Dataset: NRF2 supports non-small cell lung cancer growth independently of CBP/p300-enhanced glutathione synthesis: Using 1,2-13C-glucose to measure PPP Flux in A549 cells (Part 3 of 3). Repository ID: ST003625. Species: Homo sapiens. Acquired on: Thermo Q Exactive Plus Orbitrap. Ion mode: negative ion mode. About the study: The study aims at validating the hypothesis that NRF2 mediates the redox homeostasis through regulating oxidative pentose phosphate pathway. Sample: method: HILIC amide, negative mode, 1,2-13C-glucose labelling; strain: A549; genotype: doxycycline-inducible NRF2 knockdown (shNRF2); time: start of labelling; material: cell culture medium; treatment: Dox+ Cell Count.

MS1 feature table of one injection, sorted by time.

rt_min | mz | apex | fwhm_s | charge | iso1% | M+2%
4.49 | 143.914 | 8.2e4 | 5 | - | - | -
4.49 | 504.759 | 7.1e4 | 4 | - | - | -
4.49 | 197.118 | 6.9e4 | 3 | - | - | -
4.50 | 117.927 | 6.9e5 | 7 | - | - | -
4.50 | 311.020 | 3.4e5 | 26 | - | - | -
4.50 | 88.987 | 2.5e5 | 18 | - | - | -
4.50 | 361.020 | 1.7e5 | 4 | - | - | -
4.50 | 180.005 | 1.2e5 | 3 | - | - | -
4.50 | 362.733 | 1.2e5 | 6 | 3 | 63 | -
4.50 | 565.113 | 8.8e4 | 2 | - | - | -
4.51 | 573.105 | 1.1e5 | 5 | 2 | 107 | -
4.51 | 358.944 | 9.0e4 | 13 | - | - | -
4.51 | 127.050 | 7.5e4 | 10 | - | - | -
4.51 | 125.899 | 2.9e5 | 6 | - | - | -
4.51 | 167.877 | 2.9e5 | 42 | - | - | -
4.51 | 362.399 | 1.6e5 | 6 | - | - | -
4.51 | 121.040 | 8.2e4 | 3 | - | - | -
4.52 | 371.058 | 2.3e5 | 13 | 3 | 81 | -
4.52 | 416.413 | 1.6e5 | 3 | 3 | 63 | -
4.52 | 141.011 | 1.5e5 | 3 | - | - | -
4.52 | 183.138 | 8.7e4 | 11 | - | - | -
4.52 | 372.569 | 8.4e4 | 5 | - | - | -
4.52 | 61.032 | 7.3e4 | 10 | - | - | -
4.52 | 378.720 | 6.9e4 | 3 | - | - | -
4.53 | 297.280 | 8.8e4 | 11 | - | - | -
4.53 | 409.075 | 7.7e4 | 3 | - | - | -
4.54 | 117.927 | 7.9e5 | 2 | - | - | -
4.54 | 364.549 | 1.8e5 | 6 | - | - | -
4.54 | 140.962 | 1.7e5 | 3 | - | - | -
4.54 | 407.416 | 9.3e4 | 10 | - | - | -
4.54 | 372.068 | 1.6e5 | 7 | - | - | -
4.54 | 126.904 | 1.1e5 | 10 | - | - | -
4.54 | 115.919 | 9.7e4 | 20 | - | - | -
4.55 | 62.003 | 2.1e5 | 2 | - | - | -
4.55 | 143.020 | 1.9e5 | 2 | - | - | -
4.56 | 94.979 | 8.6e5 | 94 | - | - | -
4.56 | 141.070 | 1.3e5 | 4 | - | - | -
4.56 | 155.063 | 7.0e4 | 4 | - | - | -
4.56 | 125.899 | 2.5e5 | 3 | - | - | -
4.56 | 169.876 | 2.5e5 | 2 | - | - | -
4.56 | 249.100 | 1.2e5 | 11 | - | - | -
4.56 | 369.726 | 8.6e4 | 7 | - | - | -
4.56 | 611.125 | 8.0e4 | 6 | - | - | -
4.56 | 288.909 | 7.3e4 | 4 | - | - | -
4.57 | 544.102 | 7.1e4 | 2 | 2 | 95 | -
4.57 | 125.042 | 6.6e5 | 24 | 1 | 6 | -
4.57 | 78.958 | 6.2e5 | 48 | - | - | -
4.57 | 184.009 | 9.7e4 | 12 | - | - | -
4.57 | 116.933 | 4.2e5 | 6 | - | - | -
4.57 | 125.899 | 2.7e5 | 1 | - | - | -
4.57 | 130.991 | 2.2e5 | 14 | - | - | -
4.57 | 284.268 | 1.7e5 | 10 | - | - | -
4.57 | 137.026 | 1.0e5 | 4 | - | - | -
4.57 | 312.023 | 8.1e4 | 20 | - | - | -
4.58 | 123.901 | 7.9e5 | 2 | - | - | -
4.58 | 356.049 | 3.3e5 | 17 | 2 | 45 | -
4.58 | 250.695 | 2.5e5 | 6 | - | - | -
4.59 | 237.030 | 4.3e5 | 8 | - | - | -
4.59 | 169.876 | 1.9e5 | 2 | - | - | -
4.59 | 343.059 | 1.8e5 | 5 | - | - | -
4.59 | 218.999 | 1.2e5 | 7 | - | - | -
4.59 | 96.008 | 8.7e4 | 13 | - | - | -
4.59 | 505.092 | 7.5e4 | 2 | - | - | -
4.59 | 376.547 | 3.3e5 | 6 | 2 | 30 | -
4.59 | 132.922 | 2.6e5 | 48 | - | - | -
4.59 | 103.002 | 1.4e5 | 47 | - | - | -
4.59 | 140.961 | 1.3e5 | 6 | - | - | -
4.59 | 99.924 | 1.1e5 | 47 | - | - | -
4.59 | 253.217 | 8.0e4 | 20 | - | - | -
4.59 | 362.071 | 7.5e4 | 7 | - | - | -
4.59 | 213.982 | 7.4e4 | 13 | - | - | -
4.60 | 243.368 | 1.1e6 | 7 | 3 | 24 | -
4.60 | 366.057 | 7.2e5 | 9 | - | - | -
4.60 | 250.361 | 6.5e5 | 7 | - | - | -
4.60 | 228.370 | 2.5e5 | 6 | - | - | -
4.60 | 184.380 | 1.4e5 | 5 | - | - | -
4.60 | 217.011 | 1.3e5 | 4 | - | - | -
4.60 | 251.029 | 8.9e4 | 7 | - | - | -
4.60 | 377.069 | 4.7e5 | 7 | - | - | -
4.60 | 337.906 | 3.3e5 | 91 | - | - | -
4.60 | 125.899 | 2.5e5 | 2 | - | - | -
4.60 | 339.904 | 1.7e5 | 78 | - | - | -
4.60 | 248.846 | 1.0e5 | 7 | - | - | -
4.60 | 209.040 | 9.4e4 | 2 | - | - | -
4.60 | 137.034 | 8.6e4 | 13 | - | - | -
4.60 | 244.692 | 7.1e4 | 3 | - | - | -
4.60 | 216.928 | 7.1e4 | 24 | - | - | -
4.61 | 407.081 | 1.1e5 | 4 | - | - | -
4.61 | 189.040 | 8.9e4 | 30 | - | - | -
4.61 | 387.036 | 7.8e4 | 5 | - | - | -
4.61 | 120.020 | 1.1e6 | 2 | - | - | -
4.61 | 366.558 | 1.9e5 | 3 | - | - | -
4.61 | 213.707 | 1.0e5 | 4 | - | - | -
4.61 | 244.357 | 1.8e5 | 4 | - | - | -
4.61 | 202.025 | 1.1e5 | 3 | - | - | -
4.61 | 148.905 | 8.3e4 | 20 | - | - | -
4.61 | 95.980 | 8.2e4 | 6 | - | - | -
4.61 | 384.032 | 7.7e4 | 2 | - | - | -
4.61 | 194.946 | 7.4e4 | 12 | - | - | -
4.61 | 255.079 | 7.2e4 | 9 | - | - | -
4.62 | 376.734 | 7.1e5 | 11 | - | - | -
4.62 | 129.055 | 3.6e5 | 8 | - | - | -
4.62 | 565.605 | 3.0e5 | 9 | 2 | 56 | -
4.62 | 125.899 | 3.0e5 | 2 | - | - | -
4.62 | 169.876 | 2.2e5 | 2 | - | - | -
4.62 | 295.018 | 1.4e5 | 3 | 3 | 41 | -
4.62 | 181.013 | 7.3e4 | 11 | - | - | -
4.62 | 199.043 | 7.3e4 | 10 | - | - | -
4.62 | 376.045 | 7.0e5 | 7 | - | - | -
4.62 | 276.941 | 1.2e5 | 27 | - | - | -
4.62 | 214.041 | 7.5e4 | 3 | - | - | -
4.62 | 270.889 | 7.0e4 | 40 | - | - | -
4.63 | 377.403 | 2.1e5 | 6 | - | - | -
4.63 | 248.962 | 1.3e5 | 16 | - | - | -
4.63 | 66.017 | 8.9e4 | 20 | - | - | -
4.63 | 122.024 | 7.1e4 | 3 | - | - | -
4.63 | 347.043 | 6.9e4 | 5 | - | - | -
4.63 | 237.364 | 2.2e5 | 6 | - | - | -
4.63 | 384.061 | 2.2e5 | 10 | 3 | 99 | -
4.63 | 228.704 | 1.5e5 | 5 | - | - | -
4.63 | 378.386 | 9.1e4 | 3 | - | - | -
4.63 | 155.007 | 7.4e4 | 2 | - | - | -
4.64 | 321.064 | 1.1e5 | 7 | 2 | 56 | -
4.64 | 174.946 | 4.8e5 | 64 | - | - | -
4.64 | 277.074 | 1.2e5 | 7 | 2 | 55 | -
4.64 | 141.010 | 1.0e5 | 7 | - | - | -
4.64 | 216.991 | 8.1e4 | 10 | - | - | -
4.64 | 199.097 | 7.9e4 | 17 | - | - | -
4.64 | 325.967 | 7.3e4 | 3 | - | - | -
4.64 | 85.003 | 6.9e4 | 11 | - | - | -
4.65 | 169.876 | 2.3e5 | 1 | - | - | -
4.65 | 505.088 | 9.2e4 | 6 | - | - | -
4.65 | 169.086 | 7.3e4 | 20 | - | - | -
4.65 | 120.020 | 9.0e5 | 4 | - | - | -
4.65 | 72.992 | 1.5e5 | 90 | - | - | -
4.65 | 222.366 | 6.9e4 | 5 | - | - | -
4.65 | 114.018 | 8.8e4 | 5 | - | - | -
4.65 | 377.737 | 7.7e4 | 7 | - | - | -
4.66 | 217.011 | 1.3e5 | 4 | - | - | -
4.66 | 373.061 | 1.1e5 | 6 | - | - | -
4.66 | 125.899 | 2.8e5 | 7 | - | - | -
4.66 | 240.870 | 7.5e4 | 12 | - | - | -
4.67 | 142.015 | 8.2e5 | 8 | - | - | -
4.67 | 121.028 | 6.4e5 | 17 | - | - | -
4.67 | 155.070 | 9.0e4 | 3 | - | - | -
4.68 | 116.933 | 3.6e5 | 2 | - | - | -
4.68 | 372.559 | 2.0e5 | 6 | - | - | -
4.68 | 249.100 | 1.1e5 | 5 | - | - | -
4.68 | 141.070 | 9.9e4 | 5 | - | - | -
4.69 | 121.040 | 8.1e4 | 12 | - | - | -
4.69 | 169.877 | 2.3e5 | 3 | - | - | -
4.69 | 141.022 | 1.0e5 | 4 | - | - | -
4.70 | 121.029 | 5.1e5 | 1 | - | - | -
4.70 | 203.022 | 1.4e5 | 53 | - | - | -
4.70 | 269.026 | 1.1e5 | 10 | - | - | -
4.71 | 91.029 | 4.0e5 | 63 | - | - | -
4.71 | 248.846 | 9.3e4 | 6 | - | - | -
4.71 | 217.011 | 1.3e5 | 2 | - | - | -
4.71 | 376.390 | 8.9e4 | 5 | - | - | -
4.72 | 273.883 | 2.4e5 | 50 | - | - | -
4.73 | 118.926 | 2.6e5 | 63 | - | - | -
4.73 | 141.020 | 1.6e5 | 2 | - | - | -
4.73 | 217.011 | 1.5e5 | 2 | - | - | -
4.73 | 76.969 | 9.8e4 | 8 | - | - | -
4.74 | 198.983 | 8.4e4 | 18 | - | - | -
4.75 | 378.564 | 7.2e4 | 10 | - | - | -
4.76 | 141.010 | 1.0e5 | 9 | - | - | -
4.76 | 297.171 | 6.9e4 | 11 | - | - | -
4.76 | 125.899 | 2.8e5 | 3 | - | - | -
4.76 | 116.024 | 1.3e5 | 25 | - | - | -
4.76 | 169.876 | 2.1e5 | 4 | - | - | -
4.76 | 161.913 | 8.6e4 | 7 | - | - | -
4.77 | 288.040 | 2.5e5 | 2 | - | - | -
4.77 | 288.291 | 1.9e5 | 6 | - | - | -
4.77 | 382.066 | 1.2e5 | 5 | - | - | -
4.77 | 249.100 | 9.5e4 | 10 | - | - | -
4.77 | 141.070 | 8.8e4 | 4 | - | - | -
4.77 | 155.064 | 7.5e4 | 4 | - | - | -
4.78 | 510.762 | 1.3e5 | 4 | - | - | -
4.78 | 155.007 | 7.7e4 | 5 | - | - | -
4.78 | 384.724 | 3.8e5 | 7 | - | - | -
4.78 | 382.400 | 1.1e5 | 6 | - | - | -
4.79 | 282.795 | 2.5e5 | 5 | - | - | -
4.79 | 391.908 | 2.0e5 | 59 | - | - | -
4.79 | 137.026 | 7.7e4 | 11 | - | - | -
4.80 | 272.883 | 1.0e6 | 61 | - | - | -
4.80 | 236.953 | 8.0e5 | 82 | - | - | -
4.80 | 116.933 | 4.4e5 | 8 | - | - | -
4.80 | 169.876 | 2.3e5 | 2 | - | - | -
4.80 | 248.848 | 8.7e4 | 3 | - | - | -
4.80 | 376.390 | 8.1e4 | 5 | - | - | -
4.80 | 283.538 | 7.6e4 | 1 | - | - | -
4.80 | 117.927 | 9.2e5 | 17 | 1 | 11 | -
4.80 | 123.901 | 7.7e5 | 12 | - | - | -
4.80 | 384.389 | 3.8e5 | 13 | - | - | -
4.80 | 134.893 | 1.9e5 | 63 | - | - | -
4.80 | 134.864 | 8.0e4 | 29 | - | - | -
4.81 | 282.544 | 2.9e5 | 18 | - | - | -
4.81 | 169.876 | 2.2e5 | 1 | - | - | -
4.81 | 391.717 | 1.5e5 | 3 | - | - | -
4.81 | 141.021 | 8.7e4 | 6 | - | - | -
4.81 | 372.319 | 8.2e4 | 4 | - | - | -
4.81 | 379.065 | 7.5e4 | 2 | - | - | -
4.82 | 377.396 | 1.1e6 | 13 | - | - | -
4.82 | 254.959 | 2.1e5 | 59 | - | - | -
4.82 | 141.019 | 1.8e5 | 2 | - | - | -
4.82 | 125.899 | 3.0e5 | 3 | - | - | -
4.82 | 566.096 | 2.8e5 | 11 | 2 | 74 | -
4.82 | 283.046 | 1.7e5 | 2 | - | - | -
4.82 | 126.055 | 7.8e4 | 32 | - | - | -
4.82 | 99.019 | 7.1e4 | 20 | - | - | -
4.83 | 169.876 | 1.8e5 | 1 | - | - | -
4.83 | 407.416 | 1.0e5 | 2 | - | - | -
4.83 | 141.070 | 8.3e4 | 8 | - | - | -
4.83 | 155.063 | 7.5e4 | 9 | - | - | -
4.84 | 195.905 | 8.1e5 | 64 | 1 | 11 | -
4.84 | 274.880 | 1.1e5 | 37 | - | - | -
4.85 | 314.930 | 2.6e5 | 71 | - | - | -
4.85 | 407.081 | 8.3e4 | 6 | - | - | -
4.85 | 117.927 | 9.4e5 | 5 | - | - | -
4.85 | 114.933 | 4.6e5 | 67 | - | - | -
4.85 | 196.902 | 2.3e5 | 55 | - | - | -
4.85 | 137.939 | 1.9e5 | 75 | - | - | -
4.85 | 378.065 | 1.3e5 | 7 | - | - | -
4.85 | 392.908 | 8.4e4 | 17 | - | - | -
4.86 | 377.731 | 4.9e5 | 9 | - | - | -
4.86 | 192.911 | 3.0e5 | 51 | - | - | -
4.86 | 169.876 | 1.9e5 | 1 | - | - | -
4.86 | 385.058 | 1.3e5 | 4 | - | - | -
4.86 | 288.542 | 1.0e5 | 4 | - | - | -
4.86 | 567.100 | 8.1e4 | 10 | - | - | -
4.86 | 209.934 | 1.2e5 | 40 | - | - | -
4.88 | 154.994 | 1.2e5 | 93 | - | - | -
4.89 | 123.901 | 7.9e5 | 8 | - | - | -
4.89 | 143.020 | 1.0e5 | 10 | - | - | -
4.89 | 248.845 | 1.0e5 | 8 | - | - | -
4.89 | 216.991 | 8.5e4 | 35 | - | - | -
4.89 | 169.876 | 2.2e5 | 5 | - | - | -
4.90 | 129.018 | 1.2e5 | 6 | - | - | -
4.90 | 95.980 | 9.0e4 | 3 | - | - | -
4.90 | 234.921 | 8.1e4 | 6 | - | - | -
4.90 | 125.899 | 2.7e5 | 3 | - | - | -
4.90 | 339.327 | 7.7e4 | 7 | - | - | -
4.91 | 133.013 | 2.2e5 | 63 | - | - | -
4.91 | 350.860 | 1.8e5 | 40 | - | - | -
4.91 | 378.815 | 7.5e4 | 6 | - | - | -
4.92 | 284.920 | 9.6e4 | 48 | - | - | -
4.92 | 141.022 | 8.2e4 | 5 | - | - | -
4.92 | 158.988 | 8.0e4 | 4 | - | - | -
4.92 | 217.011 | 1.4e5 | 4 | - | - | -
4.92 | 292.891 | 1.4e5 | 45 | - | - | -
4.92 | 233.924 | 1.0e5 | 37 | - | - | -
4.93 | 125.899 | 2.5e5 | 2 | - | - | -
4.93 | 94.979 | 1.0e6 | 23 | - | - | -
4.93 | 376.390 | 9.0e4 | 2 | - | - | -
4.93 | 155.007 | 8.9e4 | 12 | - | - | -
4.93 | 154.938 | 8.3e4 | 8 | - | - | -
4.94 | 142.015 | 3.8e5 | 10 | - | - | -
4.94 | 297.153 | 8.3e4 | 21 | - | - | -
4.94 | 122.023 | 7.6e4 | 5 | - | - | -
4.94 | 352.927 | 7.5e4 | 11 | - | - | -
4.95 | 123.901 | 7.1e5 | 2 | - | - | -
4.95 | 382.820 | 1.2e5 | 6 | - | - | -
4.95 | 141.010 | 7.7e4 | 3 | - | - | -
4.95 | 237.364 | 7.0e4 | 4 | - | - | -
4.96 | 283.046 | 8.2e4 | 2 | - | - | -
4.96 | 95.951 | 3.8e5 | 29 | - | - | -
4.97 | 105.988 | 9.6e4 | 65 | - | - | -
4.97 | 129.055 | 3.6e5 | 21 | - | - | -
4.97 | 125.899 | 2.7e5 | 4 | - | - | -
4.97 | 141.070 | 7.2e4 | 4 | - | - | -
4.98 | 279.000 | 1.0e5 | 18 | - | - | -
4.98 | 113.023 | 8.1e4 | 19 | - | - | -
4.98 | 117.927 | 8.8e5 | 6 | - | - | -
4.98 | 165.021 | 7.4e4 | 2 | - | - | -
4.99 | 123.901 | 8.1e5 | 4 | - | - | -
4.99 | 112.954 | 3.4e5 | 77 | - | - | -
4.99 | 169.877 | 2.0e5 | 4 | - | - | -
4.99 | 128.034 | 9.6e4 | 40 | - | - | -
4.99 | 60.019 | 2.6e5 | 3 | - | - | -
4.99 | 141.021 | 7.2e4 | 3 | - | - | -
5.00 | 61.972 | 2.5e5 | 3 | - | - | -
5.00 | 217.011 | 1.4e5 | 4 | - | - | -
5.00 | 228.370 | 9.1e4 | 5 | - | - | -
5.01 | 120.021 | 2.9e5 | 3 | - | - | -
5.01 | 124.990 | 8.4e4 | 36 | - | - | -
5.01 | 169.122 | 7.4e4 | 26 | - | - | -
5.01 | 141.070 | 7.4e4 | 4 | - | - | -
5.01 | 378.814 | 7.3e4 | 4 | - | - | -
5.01 | 141.010 | 6.9e4 | 2 | - | - | -
5.02 | 388.562 | 1.4e5 | 2 | - | - | -
5.02 | 370.869 | 7.6e4 | 3 | - | - | -
5.02 | 125.899 | 2.9e5 | 3 | - | - | -
5.02 | 252.978 | 9.5e4 | 28 | - | - | -
5.02 | 249.100 | 8.9e4 | 8 | - | - | -
5.02 | 383.818 | 8.3e4 | 15 | - | - | -
5.03 | 141.021 | 7.4e4 | 5 | - | - | -
5.03 | 394.057 | 6.9e4 | 2 | - | - | -
5.03 | 65.013 | 1.5e6 | 1 | - | - | -
5.03 | 362.399 | 1.0e5 | 5 | - | - | -
5.03 | 155.063 | 7.6e4 | 8 | - | - | -
5.04 | 117.927 | 8.6e5 | 4 | - | - | -
5.04 | 125.899 | 2.9e5 | 4 | - | - | -
5.04 | 174.992 | 1.7e5 | 42 | - | - | -
5.04 | 224.877 | 9.4e4 | 46 | - | - | -
5.05 | 383.317 | 3.0e5 | 8 | - | - | -
5.05 | 250.981 | 1.9e5 | 58 | - | - | -
5.05 | 511.425 | 1.8e5 | 4 | - | - | -
5.05 | 383.567 | 1.7e5 | 4 | - | - | -
5.05 | 371.058 | 8.8e4 | 8 | - | - | -
5.05 | 169.876 | 2.0e5 | 5 | - | - | -
5.05 | 518.418 | 9.7e4 | 7 | - | - | -
5.06 | 248.846 | 7.7e4 | 5 | - | - | -
5.06 | 391.717 | 6.9e4 | 10 | - | - | -
5.06 | 120.021 | 3.0e5 | 2 | - | - | -
5.07 | 389.063 | 1.0e5 | 3 | - | - | -
5.07 | 123.901 | 8.0e5 | 13 | - | - | -
5.07 | 65.013 | 1.4e6 | 7 | - | - | -
5.07 | 76.969 | 9.7e4 | 27 | - | - | -
5.08 | 383.066 | 3.0e5 | 4 | - | - | -
5.08 | 154.938 | 7.5e4 | 5 | - | - | -
5.08 | 378.814 | 7.1e4 | 2 | - | - | -
5.09 | 371.393 | 7.9e4 | 12 | - | - | -
5.09 | 120.021 | 2.8e5 | 6 | - | - | -
5.10 | 217.011 | 1.4e5 | 2 | - | - | -
5.10 | 94.979 | 1.0e6 | 9 | - | - | -
5.10 | 249.100 | 8.2e4 | 8 | - | - | -
5.10 | 136.891 | 7.8e4 | 45 | - | - | -
5.10 | 310.902 | 1.8e5 | 57 | - | - | -
5.10 | 288.291 | 9.9e4 | 1 | - | - | -
5.10 | 222.968 | 9.4e4 | 5 | - | - | -
5.11 | 94.979 | 9.3e5 | 1 | - | - | -
5.11 | 288.909 | 1.1e5 | 29 | - | - | -
5.11 | 354.086 | 9.6e4 | 34 | - | - | -
5.11 | 210.900 | 6.9e4 | 32 | - | - | -
5.11 | 94.029 | 6.9e4 | 8 | - | - | -
5.12 | 311.169 | 1.5e5 | 51 | - | - | -
5.12 | 510.763 | 7.0e4 | 2 | - | - | -
5.13 | 125.899 | 3.0e5 | 6 | - | - | -
5.13 | 303.013 | 1.1e5 | 49 | - | - | -
5.13 | 169.876 | 2.0e5 | 1 | - | - | -
5.13 | 283.046 | 8.3e4 | 2 | - | - | -
5.14 | 315.928 | 1.5e5 | 63 | - | - | -
5.14 | 94.979 | 1.1e6 | 6 | - | - | -
5.14 | 210.931 | 4.2e5 | 61 | - | - | -
5.14 | 511.759 | 1.5e5 | 5 | - | - | -
5.14 | 137.026 | 7.6e4 | 5 | - | - | -
5.15 | 136.990 | 3.9e5 | 57 | - | - | -
5.15 | 388.812 | 1.5e5 | 8 | - | - | -
5.16 | 237.957 | 7.6e4 | 10 | - | - | -
5.16 | 141.070 | 7.0e4 | 8 | - | - | -
5.16 | 286.912 | 2.5e5 | 50 | - | - | -
5.16 | 60.031 | 1.7e5 | 5 | - | - | -
5.17 | 208.934 | 9.9e5 | 69 | - | - | -
5.17 | 155.007 | 8.7e4 | 6 | - | - | -
5.17 | 155.063 | 8.2e4 | 8 | - | - | -
5.17 | 173.003 | 1.7e5 | 63 | - | - | -
5.17 | 389.063 | 7.5e4 | 12 | - | - | -
5.17 | 165.021 | 7.1e4 | 1 | - | - | -
5.18 | 511.090 | 1.9e5 | 13 | 1 | 25 | -
5.18 | 95.951 | 4.0e5 | 22 | - | - | -
5.19 | 137.026 | 7.3e4 | 6 | - | - | -
5.20 | 65.013 | 1.5e6 | 4 | - | - | -
5.20 | 313.931 | 1.2e6 | 74 | - | - | -
5.20 | 116.933 | 4.7e5 | 23 | - | - | -
5.20 | 217.011 | 1.5e5 | 3 | - | - | -
5.20 | 143.020 | 1.1e5 | 17 | - | - | -
5.20 | 154.938 | 8.8e4 | 6 | - | - | -
5.20 | 117.927 | 8.4e5 | 17 | - | - | -
5.20 | 382.820 | 8.7e4 | 4 | - | - | -
5.21 | 283.046 | 8.7e4 | 2 | - | - | -
5.21 | 125.899 | 2.6e5 | 3 | - | - | -
5.22 | 120.021 | 2.1e5 | 4 | - | - | -
5.22 | 95.980 | 7.5e4 | 9 | - | - | -
5.23 | 237.950 | 2.3e5 | 59 | - | - | -
5.23 | 217.011 | 1.1e5 | 3 | - | - | -
5.23 | 135.944 | 4.6e5 | 59 | - | - | -
5.23 | 169.876 | 1.6e5 | 1 | - | - | -
5.23 | 248.846 | 7.9e4 | 7 | - | - | -
5.24 | 116.933 | 4.8e5 | 5 | - | - | -
5.25 | 125.899 | 2.8e5 | 3 | - | - | -
5.25 | 120.020 | 2.3e5 | 2 | - | - | -
5.25 | 169.876 | 1.8e5 | 3 | - | - | -
5.26 | 114.935 | 1.0e6 | 70 | - | - | -
5.26 | 78.958 | 4.0e5 | 23 | - | - | -
5.26 | 173.117 | 7.1e4 | 2 | - | - | -
5.26 | 123.901 | 7.4e5 | 2 | - | - | -
5.26 | 292.946 | 1.9e5 | 68 | - | - | -
5.26 | 310.648 | 8.3e4 | 4 | - | - | -
5.27 | 120.021 | 2.0e5 | 2 | - | - | -
5.27 | 220.970 | 1.6e5 | 61 | - | - | -
5.27 | 140.985 | 1.4e5 | 4 | - | - | -
5.28 | 65.013 | 1.6e6 | 3 | - | - | -
5.28 | 355.978 | 2.2e5 | 59 | - | - | -
5.28 | 483.588 | 7.9e4 | 10 | - | - | -
5.29 | 125.899 | 2.8e5 | 2 | - | - | -
5.29 | 155.063 | 8.2e4 | 5 | - | - | -
5.30 | 249.100 | 7.8e4 | 8 | - | - | -
5.30 | 120.021 | 1.4e5 | 1 | - | - | -
5.31 | 125.899 | 3.0e5 | 6 | - | - | -
